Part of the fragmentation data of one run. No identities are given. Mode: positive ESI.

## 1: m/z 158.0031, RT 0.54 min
78.9973: 6
97.0078: 43
106.9921: 37
125.0027: 100

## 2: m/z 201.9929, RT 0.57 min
78.9973: 12
97.0078: 81
120.0238: 34
130.0081: 55
148.0187: 100

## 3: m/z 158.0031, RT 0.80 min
78.9973: 6
84.9599: 6
97.0077: 43
106.9921: 37
125.0027: 100

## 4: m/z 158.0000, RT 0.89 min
78.9973: 7
97.0077: 44
106.9921: 35
125.0027: 100

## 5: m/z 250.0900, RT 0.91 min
148.0620: 15
186.0776: 5
204.0876: 5
232.0831: 100
250.0901: 40

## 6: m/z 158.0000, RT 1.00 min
78.9973: 6
97.0077: 42
106.9920: 35
125.0026: 100

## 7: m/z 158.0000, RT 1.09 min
78.9973: 6
97.0078: 42
106.9921: 36
125.0027: 100

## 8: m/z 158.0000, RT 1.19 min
78.9973: 7
97.0078: 42
106.9921: 37
125.0027: 100

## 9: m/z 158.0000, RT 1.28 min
78.9973: 6
97.0078: 44
106.9921: 37
125.0027: 100

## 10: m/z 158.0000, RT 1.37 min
78.9972: 6
97.0077: 43
106.9921: 37
125.0027: 100

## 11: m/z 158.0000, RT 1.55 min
78.9973: 6
97.0077: 41
106.9920: 35
125.0026: 100

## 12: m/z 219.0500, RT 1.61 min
86.0966: 4
112.9913: 4
115.0069: 9
131.0014: 11
132.1021: 6
133.0173: 66
149.0125: 11
151.0280: 60
173.1305: 4
189.0438: 14
191.0593: 100
207.0542: 6
209.0700: 33

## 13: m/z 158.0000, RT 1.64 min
78.9973: 6
97.0077: 43
106.9920: 35
125.0026: 100

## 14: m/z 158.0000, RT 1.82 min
78.9972: 6
97.0077: 44
106.9921: 37
125.0027: 100

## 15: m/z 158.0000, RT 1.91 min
78.9973: 7
97.0078: 43
106.9921: 35
125.0027: 100

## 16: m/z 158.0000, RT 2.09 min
78.9973: 6
97.0078: 42
106.9921: 35
125.0027: 100

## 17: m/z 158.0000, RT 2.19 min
78.9973: 6
97.0078: 42
106.9921: 37
125.0027: 100

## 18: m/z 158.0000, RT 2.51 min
78.9973: 6
97.0077: 43
106.9920: 37
115.0466: 5
125.0026: 100
140.0166: 4

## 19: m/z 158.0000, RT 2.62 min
78.9973: 6
97.0078: 43
100.0758: 12
106.9921: 35
125.0027: 100

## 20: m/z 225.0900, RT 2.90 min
133.0760: 9
165.0662: 4
166.0948: 5
179.0822: 13
207.0768: 100
225.0885: 23

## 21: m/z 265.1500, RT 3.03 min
81.0450: 4
122.0714: 34
123.0792: 38
219.1500: 29
220.0909: 16
237.1171: 18
247.1064: 4
247.1444: 100

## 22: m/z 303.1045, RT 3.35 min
245.0997: 12
303.1054: 100

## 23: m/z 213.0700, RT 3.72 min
185.0712: 80
213.0661: 100

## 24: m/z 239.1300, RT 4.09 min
133.0761: 13
147.0554: 6
161.0712: 4
179.0819: 15
193.0985: 6
207.0768: 100
221.0926: 83

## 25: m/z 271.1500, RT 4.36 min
165.0886: 100
195.0992: 19
271.1516: 56

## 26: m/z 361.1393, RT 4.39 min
178.0865: 10
185.1075: 7
199.1236: 8
200.0947: 8
213.1035: 8
215.1258: 4
227.1186: 15
255.1131: 44
273.1236: 100
283.1075: 45
301.1180: 52
303.1416: 18
315.1319: 13
333.1447: 22
343.1288: 16
361.1442: 94

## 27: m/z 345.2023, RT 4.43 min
86.0602: 71
101.0599: 39
114.0915: 9
118.0864: 9
150.0916: 47
152.1068: 16
178.0865: 100
182.0816: 10
182.1179: 10
196.0971: 34
200.0915: 10
215.1254: 8
224.1286: 9
228.1234: 83
256.1539: 11
295.1653: 10
313.1757: 10
327.1921: 8

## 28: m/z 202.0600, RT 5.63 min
172.0162: 11
184.1698: 7
187.0397: 100
202.0631: 100

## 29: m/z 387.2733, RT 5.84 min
145.1018: 5
178.1203: 15
205.1316: 100
220.9688: 5
255.1566: 4
305.1408: 4
315.1790: 6
338.6662: 5
346.9156: 5
369.1701: 8

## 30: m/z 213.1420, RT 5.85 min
113.0166: 2
129.0480: 21
131.0274: 5
145.0430: 33
147.0222: 3
179.1002: 7
181.0863: 2
195.1315: 21
197.1107: 10
213.1422: 100

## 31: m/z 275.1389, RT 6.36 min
124.0760: 6
136.0758: 6
140.0706: 8
145.1008: 3
188.1085: 3
202.1226: 6
204.1382: 2
210.9506: 4
212.1075: 6
215.1085: 2
216.1026: 5
228.0901: 4
229.1351: 20
230.1181: 24
242.1050: 14
257.1290: 29
258.1126: 31
275.1413: 100

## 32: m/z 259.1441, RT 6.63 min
122.0602: 10
124.0760: 13
136.0757: 4
138.0916: 12
145.1006: 4
185.1333: 4
186.1273: 4
199.0986: 4
214.1228: 52
242.1179: 36
243.1130: 23
244.1209: 88
259.1471: 100

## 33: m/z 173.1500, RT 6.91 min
99.0033: 12
122.0193: 64
132.0036: 19
150.0143: 100

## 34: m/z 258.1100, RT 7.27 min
164.0709: 16
185.1157: 15
198.0874: 11
201.0976: 20
202.1228: 13
202.1421: 15
213.1108: 34
214.0698: 10
215.1099: 9
228.0873: 16
229.0929: 70
230.1000: 50
230.1371: 93
240.1216: 12
241.1057: 11
242.1018: 24
243.1085: 100
258.1117: 72

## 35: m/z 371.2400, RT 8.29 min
329.1936: 12
371.2410: 100

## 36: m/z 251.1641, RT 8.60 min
81.0701: 24
95.0492: 26
105.0700: 34
107.0856: 48
109.1013: 100
119.0857: 22
121.1014: 33
123.0805: 24
123.1171: 20
131.0856: 46
133.1012: 65
147.1171: 46
157.1015: 25
173.1327: 72
175.1120: 54
191.1432: 83
215.1438: 21
233.1540: 73

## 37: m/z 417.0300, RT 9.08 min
117.0911: 4
139.0733: 9
155.0681: 8
197.1153: 3
213.1100: 3
255.1568: 51
325.0279: 12
381.0554: 4
417.0308: 100

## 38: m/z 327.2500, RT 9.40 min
98.9843: 100
174.9924: 17
327.2515: 17

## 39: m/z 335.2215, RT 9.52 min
89.0598: 29
93.0700: 12
95.0856: 8
107.0855: 5
109.1012: 17
119.0859: 9
121.1013: 6
145.1017: 11
199.1482: 11
201.1640: 90
217.1594: 13
247.1692: 9
253.1949: 5
271.2056: 13
277.1772: 13
299.1990: 6
317.2097: 9
335.2191: 100

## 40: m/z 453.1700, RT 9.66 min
75.0000: 32
109.0649: 4
202.9121: 100
281.0999: 8
453.1692: 75

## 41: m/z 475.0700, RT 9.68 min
97.0262: 4
139.0731: 7
155.0679: 6
197.1160: 4
213.1103: 10
255.1567: 8
271.1520: 5
313.1984: 64
383.0687: 14
475.0730: 100

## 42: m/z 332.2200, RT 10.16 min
194.1188: 6
220.0971: 5
269.1750: 12
276.1595: 100
296.3310: 66

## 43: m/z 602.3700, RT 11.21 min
187.0759: 6
191.1079: 4
200.1438: 4
201.1277: 7
205.0859: 6
219.1032: 4
228.1384: 16
233.0814: 4
237.1140: 5
246.1484: 7
251.0916: 14
256.1324: 7
274.1433: 8
279.1227: 7
292.1536: 15
430.2214: 4
542.3468: 18
602.3678: 100

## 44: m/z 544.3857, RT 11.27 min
133.0650: 7
151.0755: 5
161.0600: 13
179.0706: 17
189.0551: 8
197.0812: 7
207.0656: 20
225.0762: 100
243.0865: 15

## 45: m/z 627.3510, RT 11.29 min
190.1579: 5
216.1393: 13
218.1536: 8
234.1492: 18
244.1335: 15
262.1441: 20
272.1266: 5
280.1551: 15
290.1387: 16
308.1491: 100
326.1586: 9
522.3940: 6
627.3449: 74

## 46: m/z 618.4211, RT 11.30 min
175.0758: 27
189.0919: 18
193.0863: 44
195.1018: 40
203.0703: 16
217.0865: 21
217.1221: 21
221.0813: 68
239.0916: 100
245.1175: 21
257.1020: 58
277.1437: 40
305.1380: 28
313.1641: 53
319.1553: 33
337.1649: 20
379.2128: 24
393.2281: 26

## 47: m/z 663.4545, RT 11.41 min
327.0782: 29
383.1414: 44
439.2039: 65
495.2666: 100
551.3292: 43
607.3922: 24
663.4592: 5

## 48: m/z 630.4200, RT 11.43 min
163.0758: 4
187.0758: 7
191.0704: 12
205.0864: 11
209.0813: 100
233.0815: 7
251.0916: 47
269.1021: 42
325.1646: 18
381.2305: 5

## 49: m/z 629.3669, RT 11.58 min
154.0219: 3
206.1259: 3
235.0995: 3
248.1284: 10
249.1315: 13
250.1352: 6
266.1391: 16
267.1418: 13
268.1455: 10
284.1474: 5
285.1539: 5
309.1334: 4
315.2505: 3
355.2322: 3
391.4570: 3
569.4235: 5
611.0151: 3
629.3666: 100

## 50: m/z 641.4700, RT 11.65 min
171.0654: 14
189.1285: 7
205.1701: 13
207.1384: 9
216.1386: 22
234.1490: 24
235.1332: 20
244.1331: 11
253.1436: 11
262.1437: 20
280.1541: 86
293.1725: 14
298.1645: 66
317.1859: 17
335.1966: 25
365.1943: 7
410.2905: 12
477.3191: 100

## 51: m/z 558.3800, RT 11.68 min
133.0648: 5
151.0755: 4
161.0598: 3
179.0706: 8
197.0811: 12
206.1178: 8
207.1024: 3
216.1021: 7
234.1129: 13
239.0919: 14
252.1233: 29
274.1054: 6
303.1565: 29
334.1267: 4
386.2310: 17
446.2526: 11
498.3562: 31
558.3773: 100

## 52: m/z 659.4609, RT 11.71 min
109.9596: 3
205.1336: 4
223.1449: 4
228.1392: 4
237.1134: 4
246.1489: 4
483.7695: 3
547.3380: 3
577.4568: 11
599.4389: 28
632.4476: 4
659.4572: 100

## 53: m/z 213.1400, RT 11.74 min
95.0160: 1
113.0167: 1
129.0480: 18
131.0272: 5
145.0430: 28
147.0220: 3
179.1001: 6
195.1315: 19
197.1108: 8
213.1421: 100

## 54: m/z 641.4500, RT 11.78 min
153.0545: 4
171.0655: 17
205.1702: 11
271.1808: 4
305.1716: 5
317.1864: 9
335.1969: 22
365.1939: 6
417.2976: 6
477.3194: 85
641.4405: 100

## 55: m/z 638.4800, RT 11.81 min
223.1447: 79
224.1478: 36
251.1395: 38
252.1437: 27
269.1499: 100
270.1532: 62
311.1600: 51
312.1639: 41
353.2077: 33
354.2111: 39
363.2645: 34
364.2687: 48
381.2752: 30
382.2787: 58
424.2896: 44
466.3359: 57
578.4618: 70
638.4829: 57

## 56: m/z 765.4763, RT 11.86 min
173.0965: 3
191.1075: 5
201.0910: 9
203.1061: 3
219.1023: 32
221.1176: 10
237.1121: 23
247.0966: 26
265.1073: 32
283.1176: 56
339.1815: 7
533.3068: 3
645.4350: 2
705.4559: 14
765.4777: 100

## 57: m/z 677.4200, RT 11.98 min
147.0813: 4
163.0757: 4
175.0749: 2
191.0702: 15
193.0863: 9
209.0811: 9
219.0652: 14
233.0813: 7
237.0763: 26
237.1100: 9
255.0864: 16
261.0762: 5
279.0864: 7
293.1718: 12
297.0964: 5
505.2776: 5
617.4036: 12
677.4240: 100

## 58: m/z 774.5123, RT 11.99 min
242.1541: 4
243.1378: 2
260.1643: 13
261.1495: 2
270.1490: 8
288.1592: 16
306.1700: 6
316.1545: 6
334.1648: 16
352.1748: 3
400.2485: 2
490.2420: 3
519.2924: 3
542.3455: 2
602.3666: 7
662.3840: 3
714.4920: 13
774.5135: 100

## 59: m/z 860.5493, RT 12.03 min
90.9765: 2
240.1766: 2
268.1697: 11
269.1542: 2
286.1806: 5
296.1645: 14
314.1748: 20
324.1596: 2
332.1858: 9
342.1707: 11
360.1817: 11
378.1935: 9
385.1803: 5
568.3665: 2
688.4059: 3
740.5086: 2
800.5328: 18
860.5505: 100

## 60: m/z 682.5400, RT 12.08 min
177.1390: 8
205.1338: 19
206.1186: 5
223.1443: 36
251.1396: 32
269.1497: 46
283.1655: 5
311.1601: 40
363.2661: 29
381.2757: 47
395.2905: 15
423.2862: 100
441.2979: 15
465.3301: 15
525.3550: 9
553.4225: 14
577.4576: 26
637.4794: 45

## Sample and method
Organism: Pseudo-nitzschia subpacifica
Instrument: Q-Exactive
Study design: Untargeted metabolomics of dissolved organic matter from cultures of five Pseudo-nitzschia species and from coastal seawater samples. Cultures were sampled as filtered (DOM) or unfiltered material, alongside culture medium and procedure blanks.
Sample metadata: extract: filtered (DOM); material: culture dissolved organic matter
Project: Pseudonitzschia Metabolomes
Tags: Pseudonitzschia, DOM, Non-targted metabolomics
